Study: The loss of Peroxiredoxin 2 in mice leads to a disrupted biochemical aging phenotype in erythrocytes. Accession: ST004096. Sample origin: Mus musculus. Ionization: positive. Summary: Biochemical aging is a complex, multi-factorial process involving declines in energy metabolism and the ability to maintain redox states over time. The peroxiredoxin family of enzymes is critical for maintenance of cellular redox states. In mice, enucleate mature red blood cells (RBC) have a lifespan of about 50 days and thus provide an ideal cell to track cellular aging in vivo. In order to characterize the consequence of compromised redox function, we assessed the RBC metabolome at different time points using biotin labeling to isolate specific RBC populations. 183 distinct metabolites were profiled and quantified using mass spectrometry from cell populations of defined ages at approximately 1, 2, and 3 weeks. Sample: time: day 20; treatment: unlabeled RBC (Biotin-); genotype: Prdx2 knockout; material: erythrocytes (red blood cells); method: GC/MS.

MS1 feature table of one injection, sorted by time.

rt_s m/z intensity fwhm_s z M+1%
868 76.9 1.0e5 6 - -
869 77.2 8.4e4 1 - -
869 222.1 6.7e4 1 - -
869 251.0 7.2e4 3 - -
869 428.5 7.2e4 2 - -
869 176.2 7.0e4 2 - -
869 206.2 2.3e5 8 - -
869 129.1 6.9e4 2 - -
869 203.9 6.8e4 2 - -
869 190.2 6.7e4 1 - -
869 179.1 6.7e4 3 - -
870 95.1 7.7e4 2 - -
870 71.1 7.2e4 2 - -
870 93.2 6.8e4 2 - -
870 354.9 1.1e5 2 - -
870 428.9 9.0e4 2 - -
870 93.0 8.8e4 5 - -
870 279.8 7.3e4 4 - -
870 340.2 6.9e4 3 - -
870 249.2 6.7e4 2 - -
870 328.0 1.1e5 2 1 19
871 429.2 1.4e5 5 - -
871 59.2 8.0e4 1 - -
871 279.0 6.6e4 2 - -
871 95.6 1.2e5 1 - -
871 205.4 1.6e5 2 - -
871 117.2 7.3e4 9 - -
871 69.1 6.9e4 5 - -
872 264.8 8.3e4 2 - -
872 116.8 1.2e5 2 - -
872 134.5 7.5e4 3 - -
873 343.2 1.3e5 4 - -
873 129.1 7.3e4 6 - -
873 204.4 7.3e4 2 - -
873 250.0 6.5e4 1 - -
873 97.0 6.8e4 2 - -
873 249.0 7.2e4 3 - -
873 399.0 7.0e4 2 1 35
873 430.7 6.8e4 2 - -
873 81.3 6.4e4 2 - -
874 280.5 2.1e5 3 - -
874 340.2 7.3e4 2 - -
874 266.3 9.5e4 1 - -
874 428.8 9.9e4 2 - -
874 130.7 6.7e4 2 - -
875 96.7 9.1e4 2 - -
875 267.1 2.2e5 4 - -
875 284.1 7.3e4 2 - -
875 128.7 8.6e4 1 - -
876 205.7 1.6e5 3 - -
876 210.2 7.1e4 8 - -
876 279.5 6.7e4 2 - -
876 72.3 1.9e5 4 - -
876 264.8 1.1e5 3 - -
876 269.0 8.8e4 1 - -
876 135.1 9.9e4 1 - -
876 150.1 7.7e4 1 - -
877 280.1 1.2e5 6 - -
877 190.6 1.6e5 2 - -
877 249.0 7.9e4 5 - -
878 192.3 1.1e5 3 - -
878 325.0 1.7e5 5 - -
878 429.4 1.3e5 2 - -
878 251.1 6.9e4 4 - -
878 97.0 6.6e4 2 - -
878 59.1 9.3e4 5 - -
878 94.8 7.6e4 2 - -
878 203.9 7.1e4 3 - -
878 175.7 6.4e4 1 - -
879 134.3 1.4e5 2 - -
879 430.3 7.7e4 2 - -
879 135.1 1.5e5 1 - -
879 132.1 1.2e5 2 - -
879 204.4 1.2e5 2 - -
879 217.2 1.0e5 2 - -
879 146.4 1.0e5 5 - -
879 177.2 2.5e5 1 - -
879 103.1 1.3e5 1 - -
879 120.1 1.1e5 1 - -
879 219.3 1.1e5 1 - -
879 77.1 1.1e5 2 - -
879 190.2 1.1e5 1 - -
879 220.2 1.0e5 1 - -
879 91.0 9.1e4 1 - -
879 105.1 7.7e4 1 - -
879 202.9 6.4e4 1 - -
879 223.2 6.4e4 2 - -
879 205.1 1.9e5 4 - -
880 210.1 8.3e4 2 - -
880 265.1 1.5e5 1 - -
880 147.9 7.7e4 2 - -
880 266.2 6.8e4 3 - -
881 503.2 8.2e4 1 - -
882 343.3 2.5e5 2 - -
882 307.2 6.8e4 1 - -
883 449.6 3.0e5 2 1 46
883 86.2 2.8e5 2 - -
883 371.5 2.0e5 2 - -
883 357.5 1.6e5 2 - -
883 356.2 1.5e5 2 - -
